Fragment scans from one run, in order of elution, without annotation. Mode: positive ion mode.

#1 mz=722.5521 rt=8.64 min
104.104 2
124.997 2
184.071 33
184.895 1
185.077 2
200.932 2
200.951 3
226.947 2
244.947 1
252.880 2
255.213 1
308.288 1
310.936 1
341.300 1
349.189 2
415.303 2
547.399 2
560.523 2
667.040 1
704.490 1
719.517 2
722.555 100

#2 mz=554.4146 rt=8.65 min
121.064 1
135.079 2
149.097 1
158.963 3
159.117 1
175.112 1
184.065 1
216.906 1
216.926 1
226.945 3
247.055 1
276.195 15
277.191 3
298.040 1
298.174 30
299.180 5
415.278 1
416.326 1
476.360 1
494.287 2
551.370 1
554.419 100

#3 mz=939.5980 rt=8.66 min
158.967 2
184.073 3
200.938 4
200.954 7
226.951 5
328.876 4
394.886 3
396.917 2
462.878 3
472.297 3
473.310 3
486.192 2
486.258 6
488.271 4
494.284 3
504.257 3
522.196 2
554.425 6
872.628 3
937.465 2
937.586 8
939.597 100

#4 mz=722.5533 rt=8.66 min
133.095 2
177.047 2
184.017 2
184.074 39
184.892 3
185.074 3
200.951 8
202.152 2
226.949 7
244.967 3
244.995 2
253.196 2
283.268 2
284.919 2
310.928 3
389.107 2
421.239 2
445.247 2
494.285 2
666.484 3
719.448 3
722.551 100

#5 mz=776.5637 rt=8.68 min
148.001 3
184.072 69
185.071 4
200.950 2
226.958 1
441.304 2
484.251 3
496.347 1
502.255 3
758.534 3
774.556 2
776.565 100

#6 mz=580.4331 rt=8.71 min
121.065 1
135.075 1
184.878 1
226.956 1
252.875 1
276.194 11
277.187 1
298.094 1
298.176 23
299.138 1
299.173 3
488.504 1
510.281 1
518.526 1
534.515 3
535.495 1
546.528 2
564.543 2
565.522 1
578.410 1
578.479 1
580.433 100

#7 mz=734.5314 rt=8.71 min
184.073 11
200.953 3
379.259 2
436.286 7
454.290 100
455.296 33
456.294 5
659.502 2
734.533 83

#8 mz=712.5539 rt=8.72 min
158.082 19
161.125 9
163.149 11
175.147 18
176.154 10
177.127 11
189.165 14
201.164 39
202.169 12
215.181 39
229.161 9
238.134 10
304.187 12
321.256 17
322.247 9
339.225 11
339.266 38
340.273 19
414.221 10
414.302 100
415.302 40
416.300 9

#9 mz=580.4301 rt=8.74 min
107.083 3
142.107 4
244.974 4
252.877 5
254.283 8
276.192 9
298.124 5
298.177 26
299.173 4
488.516 9
500.522 7
510.290 6
518.530 6
519.532 6
534.522 10
546.509 11
547.513 4
564.397 4
564.536 16
565.534 6
578.403 4
580.434 100

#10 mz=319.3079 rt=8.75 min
109.076 14
110.078 2
121.075 2
122.075 4
184.884 4
245.206 2
304.296 3
317.118 2
317.297 4
319.311 100

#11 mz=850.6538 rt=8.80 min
158.082 5
161.133 4
163.143 4
175.147 5
184.068 11
189.162 5
201.161 9
215.180 5
229.192 4
241.195 5
255.210 9
321.260 4
339.269 14
340.270 5
365.318 46
366.317 13
383.331 28
384.335 9
414.299 100
415.300 28
416.285 4
432.308 14

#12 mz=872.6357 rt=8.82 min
146.980 3
158.958 3
184.073 15
200.956 6
226.874 5
226.952 11
232.874 3
305.980 3
380.868 3
394.887 3
429.325 3
462.876 4
472.298 9
473.298 3
542.489 3
597.424 3
666.467 4
686.607 4
747.489 3
870.470 3
870.584 5
872.638 100

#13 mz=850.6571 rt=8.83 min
158.080 7
161.135 6
184.070 18
201.164 11
252.159 6
255.205 11
269.216 6
339.258 8
365.316 38
366.321 10
383.329 31
384.337 6
414.207 7
414.300 100
415.304 26
416.297 6
432.307 12
433.312 6
510.283 6
542.495 7
666.473 7
725.554 8

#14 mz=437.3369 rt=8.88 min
135.003 8
136.009 5
184.887 7
437.339 100

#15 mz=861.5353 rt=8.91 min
146.981 30
184.079 13
216.927 12
226.957 18
260.111 7
393.298 7
464.386 7
469.253 7
469.332 36
470.284 9
470.331 7
542.366 7
542.492 62
543.498 26
666.445 38
666.485 100
667.430 13
667.482 50
668.496 8
725.562 89
726.552 30
799.519 8

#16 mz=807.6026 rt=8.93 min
415.294 100
416.296 29
417.298 4
433.304 30
434.307 9
456.321 4

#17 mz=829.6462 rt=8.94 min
184.069 47
200.942 6
216.922 11
226.945 17
305.975 6
393.308 6
414.296 4
415.296 5
433.309 4
433.370 5
435.308 5
437.197 9
437.336 100
438.287 15
438.336 25
439.345 6
478.360 5
488.814 5
649.486 4
649.526 5
725.562 5
773.506 4

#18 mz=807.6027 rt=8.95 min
184.071 8
415.294 100
416.297 34
417.299 5
433.302 35
434.306 12
456.315 4
457.322 4

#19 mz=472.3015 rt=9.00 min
134.995 8
158.973 5
160.120 5
182.890 6
200.950 25
289.089 5
454.280 9
455.256 5
469.332 7
472.304 100

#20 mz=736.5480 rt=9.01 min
158.963 3
184.071 5
226.952 2
379.266 3
436.273 5
454.160 3
454.289 100
455.296 30
456.286 5
476.278 5
661.525 3
733.511 4
736.549 80

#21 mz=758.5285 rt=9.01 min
98.981 2
146.984 4
158.962 6
184.072 9
200.945 4
216.921 9
218.921 6
226.952 13
270.978 3
352.885 6
360.304 5
476.143 2
476.277 100
477.161 3
477.270 19
478.277 4
494.280 2
623.466 3
667.485 2
725.551 2
755.467 3
758.530 48

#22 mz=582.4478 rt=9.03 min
107.970 1
121.063 1
133.976 1
136.052 1
149.095 1
158.960 2
184.884 1
242.844 1
244.974 1
252.885 1
262.858 1
275.998 1
276.111 1
276.194 11
277.197 1
298.174 22
299.186 2
511.259 1
534.514 1
546.481 1
580.422 2
582.445 100

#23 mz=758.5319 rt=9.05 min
184.074 24
200.958 8
216.891 6
216.919 28
226.954 52
240.059 6
249.157 7
294.916 7
343.208 8
352.885 9
361.334 7
476.266 100
477.279 32
478.220 7
494.274 11
495.286 7
542.498 9
620.191 6
666.497 6
727.489 6
756.490 6
758.530 59

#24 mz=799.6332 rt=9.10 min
184.071 34
200.955 4
218.926 4
226.949 6
405.311 42
406.307 11
415.292 4
416.299 3
417.195 6
417.309 100
418.316 22
419.313 5
423.320 22
424.321 3
435.260 5
435.317 38
436.294 6
436.324 9
446.330 5
458.340 6
613.475 3
739.481 3

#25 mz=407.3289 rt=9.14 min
109.097 9
169.101 7
171.116 16
172.129 10
173.099 17
181.097 9
183.116 21
197.133 13
199.124 8
199.148 15
209.132 14
211.143 12
214.133 12
215.145 24
227.134 7
241.157 21
253.160 15
267.180 16
268.179 61
269.188 30
405.177 8
407.330 100

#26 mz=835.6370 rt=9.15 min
158.962 7
226.948 22
362.930 7
429.238 6
429.310 100
430.309 35
430.907 4
431.313 8
447.316 40
448.318 19
470.339 8
471.364 4
494.226 4
494.288 8
495.291 3
630.245 5
725.574 3
764.474 5
764.536 4
765.498 4
766.524 4
833.519 4

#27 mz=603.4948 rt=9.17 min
158.968 2
162.999 2
200.957 3
226.936 2
260.917 2
262.923 2
305.242 2
321.146 2
321.172 2
321.236 23
322.242 10
323.232 2
325.202 2
344.211 2
544.269 2
587.522 2
600.431 2
600.456 2
601.485 12
603.497 100

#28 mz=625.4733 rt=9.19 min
158.960 5
216.921 11
218.921 4
226.930 4
226.951 9
288.926 4
290.926 6
343.217 25
393.921 4
393.957 7
414.995 4
415.977 7
477.977 6
540.008 19
541.019 7
558.011 9
621.893 4
622.031 100
622.952 4
623.026 18
623.495 5
625.482 18

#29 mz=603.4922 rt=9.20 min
107.049 4
134.995 4
157.097 4
226.956 5
277.205 4
303.231 4
317.214 4
318.208 4
319.227 7
321.239 32
322.240 20
325.210 4
569.532 4
600.470 8
601.482 23
601.532 6
603.499 100

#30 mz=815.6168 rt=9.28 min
158.967 2
184.070 5
200.935 2
226.952 2
303.177 2
407.331 18
408.332 4
415.286 2
425.342 6
426.338 2
429.305 7
430.320 3
433.292 3
433.340 14
447.293 3
448.357 2
451.342 5
452.333 3
470.353 2
813.514 2
813.592 3
815.616 100

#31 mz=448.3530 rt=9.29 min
109.107 4
175.044 4
201.168 4
211.150 5
212.124 4
407.192 5
407.326 100
408.330 23
425.266 8
425.336 53
426.344 10
427.321 4
448.347 5

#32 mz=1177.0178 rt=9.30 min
226.945 2
407.187 2
407.326 100
408.328 36
409.277 3
409.330 4
425.339 61
426.341 19
427.343 4
448.355 10
449.334 4
449.358 4
791.670 3
792.663 3
793.694 2

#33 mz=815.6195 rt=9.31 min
184.065 6
185.076 2
323.205 2
407.215 3
407.328 13
408.335 6
415.281 3
425.296 2
425.339 7
426.343 2
429.315 5
431.336 2
433.240 3
433.344 15
434.337 3
451.353 11
452.352 2
542.486 2
544.291 2
547.262 2
813.609 5
815.612 100

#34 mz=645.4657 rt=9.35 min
118.969 4
120.992 5
142.940 3
148.982 5
159.006 3
164.918 6
178.987 4
202.993 3
221.002 9
226.955 3
361.268 3
487.448 5
489.399 3
510.217 5
510.277 9
511.287 6
627.449 3
628.449 3
642.507 4
643.492 5
643.531 7
645.466 100

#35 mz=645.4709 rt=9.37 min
118.969 5
120.989 4
148.983 3
160.980 4
164.924 8
178.992 9
221.005 5
232.910 4
237.111 3
264.265 3
341.305 3
510.275 9
513.402 4
560.509 3
627.466 3
642.596 3
643.519 8
645.469 100

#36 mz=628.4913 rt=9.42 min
121.062 4
158.969 9
216.923 6
217.064 4
226.954 16
227.957 6
272.136 4
333.248 4
346.276 4
493.925 4
494.284 27
495.278 13
510.291 4
560.339 7
560.499 100
561.367 4
561.510 29
562.502 8
569.375 8
625.440 4
625.498 5
626.506 5

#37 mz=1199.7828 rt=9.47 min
216.924 2
226.943 3
294.909 2
621.445 2
725.492 3
725.563 7
726.535 2
726.596 2
1197.764 14
1199.776 100

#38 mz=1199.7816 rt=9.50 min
725.488 2
725.589 2
1196.310 1
1197.679 2
1197.776 5
1199.784 100

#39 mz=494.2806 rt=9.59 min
184.059 5
190.971 5
492.260 5
494.285 100

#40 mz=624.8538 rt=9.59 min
158.942 4
158.965 8
200.955 6
216.922 9
218.917 5
226.949 23
289.943 3
331.959 5
343.219 8
351.969 3
393.970 7
415.951 4
455.983 7
475.975 4
477.868 3
477.962 4
540.008 15
558.021 8
621.876 4
621.923 7
622.031 100
623.024 22

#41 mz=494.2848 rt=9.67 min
199.002 5
216.923 5
226.948 10
492.267 5
494.283 100

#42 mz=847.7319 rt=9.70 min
158.959 4
200.954 12
216.926 7
226.948 7
232.907 4
243.940 4
352.888 3
352.982 3
434.341 4
435.358 100
435.468 4
436.358 38
437.192 9
437.372 8
453.367 75
454.369 26
455.371 4
476.372 8
477.389 4
510.252 4
510.288 3
725.517 3

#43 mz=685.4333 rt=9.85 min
685.433 100

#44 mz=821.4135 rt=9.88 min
157.087 3
158.151 3
158.962 7
200.951 3
216.926 10
218.926 2
226.951 12
242.994 2
264.263 2
265.254 2
282.288 2
284.905 2
300.292 2
352.893 4
378.923 2
494.281 3
685.290 5
685.433 100
686.434 35
687.443 8
703.438 4
818.648 3

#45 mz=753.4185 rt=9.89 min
216.922 15
226.950 25
321.227 3
326.125 4
326.893 3
410.839 4
413.011 4
420.887 4
494.283 8
505.940 4
615.490 4
616.447 7
620.207 4
620.991 3
685.433 100
686.267 8
686.440 56
687.325 4
687.388 8
687.450 15
726.480 3

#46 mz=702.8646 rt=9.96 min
125.003 2
158.962 15
184.072 100
185.073 6
226.950 48
227.953 4
362.932 3
510.277 3
700.567 3

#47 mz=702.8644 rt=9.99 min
125.002 2
158.961 11
184.072 100
185.065 2
226.950 60
227.952 3
294.943 3
362.924 4
495.298 2
700.576 2

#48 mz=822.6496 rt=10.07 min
107.971 3
146.972 3
158.965 4
176.066 4
184.070 5
200.958 6
216.915 11
218.924 7
226.952 21
264.261 4
270.975 5
488.293 3
494.246 5
494.310 4
495.284 4
620.239 3
685.438 7
738.552 3
753.599 3
819.396 3
820.711 3
822.642 100

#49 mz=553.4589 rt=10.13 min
158.967 6
211.011 3
216.891 5
216.922 12
226.950 10
285.066 3
296.335 4
298.341 18
349.144 3
414.064 3
426.212 3
494.285 12
495.293 7
550.486 4
550.629 100
551.500 7
551.539 13
551.626 69
551.746 3
553.459 34

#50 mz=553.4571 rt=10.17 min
139.034 5
158.961 9
212.919 4
216.921 22
218.915 6
226.939 6
494.272 14
495.295 8
550.460 4
550.626 100
551.427 4
551.469 5
551.518 8
551.628 72
553.457 22

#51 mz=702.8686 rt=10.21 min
158.961 29
184.021 2
184.073 100
185.063 2
226.893 3
226.951 90
227.951 3
294.905 3
294.944 5
311.926 2
362.860 2
362.928 8
430.913 3
495.287 2
496.299 6
632.472 5
632.566 20
633.474 2
633.554 12
634.533 3
634.575 5
699.602 3

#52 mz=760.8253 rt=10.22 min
135.000 6
158.961 13
200.951 13
216.919 35
218.918 11
226.951 100
270.974 7
294.941 7
352.896 7
354.897 13
420.896 12
510.256 5
548.782 5
558.853 5
632.558 5
651.253 7
757.634 5
758.623 8

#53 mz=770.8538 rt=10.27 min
158.964 17
218.918 3
226.949 100
227.914 2
227.952 6
294.880 2
294.930 8
303.236 3
362.922 9
430.889 4
430.914 5
432.908 2
494.285 4
498.892 3
510.287 3
632.547 9
633.499 3
633.556 9
701.536 2
703.560 53
704.560 30
705.571 10

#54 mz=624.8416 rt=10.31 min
137.071 4
148.938 6
158.962 17
200.947 6
216.919 29
218.911 10
226.905 8
226.948 36
282.287 5
329.954 5
331.937 6
352.905 8
353.966 4
477.987 9
540.002 22
540.934 4
541.021 5
559.007 5
621.883 6
622.034 100
622.965 5
623.022 14

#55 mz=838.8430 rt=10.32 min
158.966 25
176.053 3
216.922 5
218.922 3
226.951 100
228.962 3
294.936 15
336.906 2
362.821 2
362.853 2
362.923 20
363.914 2
430.918 12
431.920 3
495.283 3
510.303 4
566.876 2
632.565 3
703.560 33
704.567 20
705.511 2
836.649 4

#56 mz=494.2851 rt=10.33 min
158.964 7
217.064 7
357.124 6
486.090 5
494.285 100

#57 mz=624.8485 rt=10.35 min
135.004 5
158.964 23
182.976 5
200.946 9
216.922 33
218.922 9
226.951 28
264.269 5
294.945 6
310.943 5
325.208 6
331.909 4
331.956 5
353.943 4
393.970 5
475.993 5
477.987 7
494.263 8
540.001 17
558.012 11
622.031 100
623.043 22

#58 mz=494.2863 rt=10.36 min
156.996 4
162.998 4
286.966 4
299.103 5
299.131 4
468.281 5
491.302 5
492.245 5
494.280 100

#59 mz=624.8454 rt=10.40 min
158.964 23
200.946 5
216.918 27
218.892 4
226.948 32
227.949 4
247.937 5
331.949 6
340.317 4
393.976 5
395.959 5
414.946 4
455.977 4
475.998 9
477.976 7
494.282 6
539.944 5
540.008 16
558.030 8
621.929 5
622.026 100
623.035 21

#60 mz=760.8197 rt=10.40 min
158.938 6
158.962 25
179.052 5
184.071 7
195.004 7
200.945 17
216.881 7
216.919 66
218.914 15
226.948 100
227.957 6
257.921 6
270.973 11
294.942 9
337.964 6
352.896 19
354.885 6
354.958 5
362.930 9
420.879 14
495.271 9
510.260 12

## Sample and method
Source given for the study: animalia
Instrument: maXis
Preparation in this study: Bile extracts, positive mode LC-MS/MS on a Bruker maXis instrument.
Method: positive mode LC-MS/MS, maXis
Material: bile
Dataset: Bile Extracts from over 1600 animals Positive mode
